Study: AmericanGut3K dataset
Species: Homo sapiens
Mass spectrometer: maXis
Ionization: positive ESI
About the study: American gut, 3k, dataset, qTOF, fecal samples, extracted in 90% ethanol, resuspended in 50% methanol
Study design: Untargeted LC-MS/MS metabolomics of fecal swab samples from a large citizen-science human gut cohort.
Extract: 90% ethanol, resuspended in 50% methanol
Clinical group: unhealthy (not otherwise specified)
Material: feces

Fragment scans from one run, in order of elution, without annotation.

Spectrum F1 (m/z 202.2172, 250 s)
strong (>30%): 202.215
medium (5-30%): 184.205 191.088
weak (<5%): 184.168

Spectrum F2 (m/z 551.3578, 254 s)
strong (>30%): 299.176 300.183 301.186 549.340
medium (5-30%): 89.061 133.086 207.107 210.115 225.142 226.143 240.159 241.168 285.159 302.199 323.831 424.259 425.267 426.266 539.799 548.359 551.357
weak (<5%): 164.070

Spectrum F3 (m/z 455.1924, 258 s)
strong (>30%): 159.117 195.119 215.110 225.124 317.219 325.106 440.246 453.170 453.283
medium (5-30%): 170.100 188.160 193.122 290.989 310.121 335.164 337.144 346.222 373.254 396.173 399.196 407.292 453.225

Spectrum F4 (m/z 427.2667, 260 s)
strong (>30%): 427.265
medium (5-30%): 153.005 157.096 327.201 368.172 407.283 425.221
weak (<5%): 133.099 135.113 136.112 161.114 175.069 199.120 307.161 328.169 352.069 353.247 390.219 400.171 405.226 407.151 425.304

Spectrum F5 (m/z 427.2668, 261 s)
strong (>30%): 427.268
medium (5-30%): 85.064 134.105 147.114 169.017 193.910 245.942 289.150 297.139 299.106 311.938 330.707 333.080 367.096 368.174 388.316 389.288 393.229 411.297 412.326 425.186 425.278

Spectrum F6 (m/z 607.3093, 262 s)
strong (>30%): 301.154 607.304
medium (5-30%): 89.058 117.088 119.091 127.095 169.016 177.112 202.189 214.140 273.158 274.167 293.133 302.165 305.190 349.100 364.084 374.147 505.299 523.285 545.294 598.302

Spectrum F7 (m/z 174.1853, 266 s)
strong (>30%): 174.183
medium (5-30%): 131.930 132.109

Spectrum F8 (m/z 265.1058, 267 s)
strong (>30%): 265.107
medium (5-30%): 81.070 188.059 202.074 207.100 239.150 248.239 255.131
weak (<5%): 180.981 219.862 263.153

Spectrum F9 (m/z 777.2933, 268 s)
strong (>30%): 777.297
medium (5-30%): 89.059 385.092 505.681 671.177 737.475 774.324 775.328 775.398 775.729
weak (<5%): 109.061 121.101 189.142 253.153 359.163 373.285 437.241 454.224 489.009 606.006 689.074 775.030

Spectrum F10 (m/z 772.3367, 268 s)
strong (>30%): 385.090 386.086 772.343
medium (5-30%): 117.989 149.024 150.058 177.107 193.049 237.076 273.157 325.131 341.063 369.143 387.122 411.107 429.116 430.111 572.163 615.332 636.070 755.312 756.324

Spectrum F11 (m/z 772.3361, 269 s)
strong (>30%): 193.049 341.063 385.091 772.342
medium (5-30%): 133.085 142.891 165.056 325.129 331.123 380.304 386.105 403.130 429.106 430.128 457.288 470.339 618.332 622.374 701.352 736.232 756.329 768.456

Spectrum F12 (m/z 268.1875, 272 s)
strong (>30%): 268.187
medium (5-30%): 95.086 112.992 131.001 149.007 169.934 177.003 180.029 195.016 220.022 228.981

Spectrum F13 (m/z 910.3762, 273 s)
strong (>30%): 910.374
medium (5-30%): 179.007 191.074 194.054 215.038 229.143 241.136 340.151 344.896 346.297 367.198 399.155 420.219 425.222 529.276 613.266 678.182 776.352 881.252 907.444 907.853 908.565

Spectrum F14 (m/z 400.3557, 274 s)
strong (>30%): 398.342 400.356
weak (<5%): 189.041 215.106 303.127 373.194 392.336 398.191 398.293

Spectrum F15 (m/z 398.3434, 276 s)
strong (>30%): 398.340
weak (<5%): 103.025 112.995 115.967 143.073 153.083 159.931 217.201 223.096 223.836 257.192 277.134 279.148 304.072 306.080 348.111 357.171 364.278 367.011 367.907 380.333 381.316

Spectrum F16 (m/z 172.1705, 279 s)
strong (>30%): 172.170
medium (5-30%): 83.085 86.098 149.013 160.067
weak (<5%): 90.902 127.056

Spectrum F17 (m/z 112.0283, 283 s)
strong (>30%): 84.017 93.021 99.021 112.028
medium (5-30%): 82.979 90.016 102.024 103.024

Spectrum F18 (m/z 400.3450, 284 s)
strong (>30%): 398.347
medium (5-30%): 115.958 126.126 134.106 149.011 165.167 179.071 215.131 221.160 261.231 279.237 296.689 305.146 333.331 335.237 346.987 362.246 379.016 380.747 382.315 393.080 398.221

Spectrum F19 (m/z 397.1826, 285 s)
strong (>30%): 395.170 395.302 397.183
medium (5-30%): 78.070 117.075 121.066 141.065 149.130 157.095 165.054 165.093 187.093 211.156 213.245 295.249 302.998 310.253 337.164 337.189 344.100 376.993 395.235

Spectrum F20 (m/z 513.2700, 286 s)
strong (>30%): 513.264
medium (5-30%): 121.100 131.068 141.822 147.117 177.113 188.102 243.173 302.693 344.113 357.177 405.137 467.329 473.192 477.289 481.259 496.252 497.241 510.288
weak (<5%): 145.099 241.126 329.235

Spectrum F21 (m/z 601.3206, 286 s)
strong (>30%): 601.321
medium (5-30%): 485.371 598.278 599.260
weak (<5%): 123.049 124.081 142.027 150.106 177.116 184.121 217.126 235.148 404.282 446.230 503.315 509.293 515.521 539.242 563.374 581.403 592.665 599.112

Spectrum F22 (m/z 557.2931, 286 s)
strong (>30%): 557.294
medium (5-30%): 131.073 389.207 410.048 554.322 554.369 555.369
weak (<5%): 80.056 102.066 124.079 127.059 159.118 160.016 189.115 266.998 397.014 452.259 457.140 501.316 511.275 553.976 555.285

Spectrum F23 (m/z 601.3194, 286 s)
strong (>30%): 601.318
medium (5-30%): 313.157 599.263
weak (<5%): 87.046 121.100 130.069 159.118 234.959 291.133 317.160 337.168 359.197 437.801 481.113 485.238 497.787 505.659 521.336 539.232 543.226 598.297 598.342

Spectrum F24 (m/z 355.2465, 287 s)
strong (>30%): 355.248
medium (5-30%): 81.069 118.072 145.100 147.114 149.130 175.131 181.123 195.106 235.095 247.212 268.206 269.119 270.087 310.011 310.051 319.233
weak (<5%): 172.012 265.081 295.119 297.089 353.298

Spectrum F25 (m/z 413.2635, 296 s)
strong (>30%): 271.231 413.270
medium (5-30%): 161.132 196.134 215.138 255.215 272.230 273.218 398.343 411.300 411.757
weak (<5%): 93.075 126.129 137.059 197.023 197.156 240.251 281.191 329.158 365.166 365.195 411.198

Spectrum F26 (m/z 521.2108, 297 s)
strong (>30%): 447.175
medium (5-30%): 132.090 263.163 276.989 316.113 323.181 337.114 355.122 373.135 391.146 392.150 408.151 409.159 410.278 429.159 448.182 449.167 465.187 518.226 519.328
weak (<5%): 127.072 252.055

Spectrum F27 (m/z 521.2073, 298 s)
strong (>30%): 447.174
medium (5-30%): 145.098 240.985 247.171 263.103 263.166 277.002 287.184 327.224 355.124 356.132 373.137 391.149 392.149 409.156 429.168 448.174 463.840 465.181 466.181 519.304 521.206

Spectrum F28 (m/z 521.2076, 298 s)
strong (>30%): 447.170
medium (5-30%): 295.012 323.182 373.137 391.152 409.153 429.163 431.174 443.230 448.177 449.165 465.147 465.186 519.329
weak (<5%): 95.086 141.066 184.942 333.046 355.128 395.222 410.145 451.167

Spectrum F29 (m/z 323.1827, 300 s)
strong (>30%): 263.163 321.164 323.180
medium (5-30%): 80.048 81.072 121.105 123.118 124.120 137.013 141.129 179.146 183.149 185.145 221.200 226.827 235.165 244.161 254.734 265.147 265.173 302.124 321.298

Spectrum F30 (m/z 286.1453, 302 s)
strong (>30%): 201.055 286.145
medium (5-30%): 115.056 135.044 143.050 171.046
weak (<5%): 85.105 97.063 112.077 114.088 125.096 149.130 150.133 151.105 159.043 178.163 184.775 200.874 202.062 222.142 262.233 267.232

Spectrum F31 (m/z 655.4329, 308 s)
strong (>30%): 325.253 371.258 389.269
medium (5-30%): 98.985 147.118 307.242 326.256 335.238 353.248 372.261 373.269 390.270 655.431
weak (<5%): 161.132 169.103 173.130 197.130 199.149 213.164 267.173 308.246 653.271

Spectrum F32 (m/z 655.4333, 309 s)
strong (>30%): 325.253 371.258 389.270
medium (5-30%): 98.984 147.117 199.149 307.241 326.254 335.237 353.248 354.252 372.262 373.264 390.273 655.431
weak (<5%): 145.103 165.129 185.132 197.132 213.163 327.261 336.240

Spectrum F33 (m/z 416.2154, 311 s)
strong (>30%): 119.085
medium (5-30%): 120.089 135.081
weak (<5%): 107.086 136.081 221.151 281.135

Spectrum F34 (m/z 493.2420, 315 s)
strong (>30%): 493.245
medium (5-30%): 93.070 107.086 149.129 201.100 215.016 237.143 266.122 315.188 338.282 375.224 406.057 406.175 406.287 426.148 431.210 433.217 434.215 435.230 445.146 451.167 475.327

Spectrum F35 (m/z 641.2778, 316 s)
strong (>30%): 641.279
medium (5-30%): 117.068 128.064 143.088 145.103 157.097 199.146 200.154 214.139 259.176 461.219 519.252 521.231 522.239 579.281 581.261 582.262 639.224 639.307 639.399
weak (<5%): 81.069 637.413

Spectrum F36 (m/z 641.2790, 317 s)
strong (>30%): 639.297 641.279
medium (5-30%): 119.085 131.089 157.100 199.150 521.234 579.277 581.255
weak (<5%): 130.078 133.089 143.086 145.101 158.106 259.175 260.178 459.244 461.238 519.255 522.240 580.280 582.275

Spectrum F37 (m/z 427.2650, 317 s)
strong (>30%): 285.242
medium (5-30%): 216.064 254.249 286.245 365.208 408.248 427.262
weak (<5%): 115.036 141.165 145.098 161.069 227.105 255.254 286.211 287.250 366.212 384.232 409.257 425.248

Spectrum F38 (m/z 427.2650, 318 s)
strong (>30%): 285.240
medium (5-30%): 211.206 255.254 286.245 408.253 409.282 423.176 424.699 425.239 425.329 427.270
weak (<5%): 75.046 83.082 147.085 165.089 171.122 192.888 287.248 395.211 403.662 411.367 412.369

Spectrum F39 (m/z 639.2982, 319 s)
strong (>30%): 639.295
medium (5-30%): 117.072 129.069 130.073 131.088 145.102 157.102 159.114 170.108 199.147 257.193 259.167 443.168 457.263 519.252 520.252 521.243 579.280 581.257 582.270 637.210 637.286

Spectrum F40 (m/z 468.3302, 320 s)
strong (>30%): 308.260
medium (5-30%): 97.064 99.080 103.036 119.086 127.071 135.120 155.010 157.123 239.151 242.277 246.152 299.261 309.256 315.724 390.204 398.189 407.221 427.175 445.213 449.312 465.239

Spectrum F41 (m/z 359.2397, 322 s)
strong (>30%): 357.149 359.241
medium (5-30%): 77.006 87.040 98.984 118.917 121.067 129.036 131.084 134.098 151.109 183.117 189.027 199.078 213.133 262.189 263.033 274.022 337.892 347.749 357.084 357.283

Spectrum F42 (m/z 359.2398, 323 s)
strong (>30%): 357.146 357.281 359.241
medium (5-30%): 81.069 133.099 134.107 135.112 147.118 161.135 177.165 187.150 215.176 221.155 229.190 234.921 247.162 247.184 275.200 311.146 341.174
weak (<5%): 123.117 262.194

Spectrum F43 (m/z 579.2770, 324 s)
strong (>30%): 459.236 519.255 579.274
medium (5-30%): 81.071 124.079 145.103 159.117 173.134 199.149 201.162 203.192 243.143 259.206 339.191 370.726 399.218 461.254 499.293 520.271 523.271 576.376 577.371

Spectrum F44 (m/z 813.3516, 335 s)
strong (>30%): 811.375 813.356
medium (5-30%): 113.004 117.070 119.084 128.063 167.084 187.111 209.132 251.174 252.188 312.208 408.234 451.229 513.255 633.300 693.311 693.344 751.344 753.323 754.345 810.404

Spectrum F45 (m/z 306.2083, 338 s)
strong (>30%): 229.145 244.169 306.206
medium (5-30%): 230.151 245.173
weak (<5%): 98.984 173.085 188.110 214.123

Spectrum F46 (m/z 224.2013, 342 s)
strong (>30%): 224.200
medium (5-30%): 81.069 83.086 95.079 106.075 132.058 134.105 136.046 163.016 197.197

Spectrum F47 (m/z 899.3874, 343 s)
strong (>30%): 897.409 899.394
medium (5-30%): 86.097 89.055 133.087 143.087 315.142 337.215 479.247 484.262 548.210 565.171 657.322 719.347 779.348 837.395 838.388 839.370 840.334 840.388 895.978 896.405

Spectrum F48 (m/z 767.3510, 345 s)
strong (>30%): 767.348
medium (5-30%): 89.059 110.076 118.088 151.194 302.177 308.166 407.219 414.717 416.974 467.249 469.250 527.268 567.342 587.284 649.331 657.449 670.794 683.407 707.329 710.353 764.416

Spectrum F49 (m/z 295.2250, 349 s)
strong (>30%): 255.232 295.224
medium (5-30%): 97.099 110.102 125.092 137.101 141.129 149.129 151.093 163.147 188.931 206.935 213.958 221.183 234.224 237.222 238.158 241.134 241.185 252.266 256.231 279.227

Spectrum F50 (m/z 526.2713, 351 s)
strong (>30%): 203.179 345.205 405.226 465.245 523.285 526.271
medium (5-30%): 105.072 109.101 121.100 133.084 133.101 147.116 161.134 285.183 346.209 406.235 463.270 464.270 466.248 524.293
weak (<5%): 403.241 467.253

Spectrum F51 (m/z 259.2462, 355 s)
strong (>30%): 230.248 240.232 259.247
medium (5-30%): 212.236 231.252 241.238
weak (<5%): 85.100 90.055

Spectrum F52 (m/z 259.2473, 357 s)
strong (>30%): 230.248 240.233
medium (5-30%): 212.239 231.251 241.237 259.247
weak (<5%): 90.058 213.241 232.258

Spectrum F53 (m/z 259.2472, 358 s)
strong (>30%): 230.249 240.233
medium (5-30%): 212.237 231.252 241.235 259.247

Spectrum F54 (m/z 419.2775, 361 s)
strong (>30%): 419.280
medium (5-30%): 179.038 196.064 317.243
weak (<5%): 95.083 99.068 147.114 161.088 164.071 177.162 193.161 210.136 263.198 266.282 291.080 296.686 309.985 326.020 344.223 401.337 411.256 417.270

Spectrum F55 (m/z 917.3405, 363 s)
strong (>30%): 577.134 578.135
medium (5-30%): 149.025 193.049 385.096 579.135
weak (<5%): 129.072 193.099 194.052 497.282 577.020

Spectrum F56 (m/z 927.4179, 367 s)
strong (>30%): 927.421
medium (5-30%): 305.222 425.265 687.336 807.371 867.394 868.396 924.093 925.434 925.553
weak (<5%): 145.102 197.136 365.245 507.272 525.279 567.294 627.317 747.364 749.429 923.415 923.579 924.549

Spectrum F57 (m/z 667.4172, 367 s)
strong (>30%): 89.059 133.085 291.237 665.421 665.763
medium (5-30%): 87.042 117.090 121.064 127.149 165.090 166.091 168.105 177.110 210.119 221.141 247.200 254.144 407.200 451.227 495.248 595.334 661.747

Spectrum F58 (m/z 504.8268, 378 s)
strong (>30%): 89.061 133.085 177.110
medium (5-30%): 85.102 121.064 127.149 131.069 144.073 165.093 166.091 188.104 210.118 232.128 243.159 247.207 254.143 291.229 407.196 433.248 496.815 502.352 504.824

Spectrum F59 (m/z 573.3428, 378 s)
strong (>30%): 573.345
medium (5-30%): 85.102 89.060 121.066 133.085 177.112 247.206 291.232 499.281 562.851 570.863 571.369
weak (<5%): 144.077 155.101 188.105 199.124 210.117 221.138 232.132 562.364 569.310 570.327

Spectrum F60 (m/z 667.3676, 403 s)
strong (>30%): 667.368
medium (5-30%): 485.318 487.292 545.346 547.325 605.366 607.346 608.349 664.470 665.387
weak (<5%): 109.101 159.119 189.151 215.176 325.276 425.302 427.294 488.311 606.360 665.085 665.464 665.500
